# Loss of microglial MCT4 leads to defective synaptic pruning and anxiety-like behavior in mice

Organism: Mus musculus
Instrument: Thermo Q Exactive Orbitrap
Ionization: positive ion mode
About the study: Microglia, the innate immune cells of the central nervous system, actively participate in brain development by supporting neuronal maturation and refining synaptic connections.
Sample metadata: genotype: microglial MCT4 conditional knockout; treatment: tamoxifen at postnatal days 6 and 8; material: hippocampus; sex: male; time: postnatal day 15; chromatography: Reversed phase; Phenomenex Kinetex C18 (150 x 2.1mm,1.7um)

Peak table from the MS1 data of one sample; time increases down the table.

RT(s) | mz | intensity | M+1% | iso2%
203 | 152.057 | 1.8e3 | - | -
204 | 86.097 | 3.5e4 | 8 | -
204 | 122.925 | 3.4e4 | - | -
204 | 74.097 | 2.9e4 | - | -
204 | 771.515 | 1.2e4 | - | -
204 | 106.951 | 9.3e3 | - | -
204 | 100.112 | 7.6e3 | - | -
204 | 258.900 | 7.2e3 | - | -
204 | 87.062 | 5.6e3 | - | -
204 | 256.152 | 4.3e3 | - | -
204 | 173.079 | 4.2e3 | - | -
204 | 132.987 | 2.8e3 | - | -
204 | 130.097 | 2.2e3 | - | -
204 | 526.758 | 2.2e3 | - | -
204 | 120.102 | 2.1e3 | - | -
204 | 70.065 | 1.9e3 | - | -
204 | 89.393 | 1.8e3 | - | -
204 | 784.489 | 1.8e3 | - | -
204 | 85.076 | 1.1e4 | - | -
204 | 138.058 | 4.6e3 | - | -
204 | 810.503 | 3.6e3 | - | -
204 | 167.118 | 2.5e3 | - | -
204 | 83.066 | 1.9e3 | - | -
204 | 829.556 | 1.8e3 | - | -
204 | 85.067 | 1.8e3 | - | -
204 | 756.046 | 1.6e3 | - | -
205 | 170.097 | 3.6e5 | - | -
205 | 788.522 | 1.2e4 | 54 | -
205 | 230.248 | 8.1e3 | - | -
205 | 110.060 | 6.0e3 | - | -
205 | 184.112 | 3.5e3 | - | -
205 | 288.290 | 3.5e3 | - | -
205 | 90.065 | 3.4e3 | - | -
205 | 179.064 | 3.2e3 | - | -
205 | 368.426 | 2.5e3 | - | -
205 | 769.592 | 2.0e3 | - | -
205 | 195.121 | 2.0e3 | - | -
205 | 83.836 | 1.7e3 | - | -
205 | 397.325 | 1.7e3 | - | -
205 | 483.076 | 2.9e4 | 40 | 27
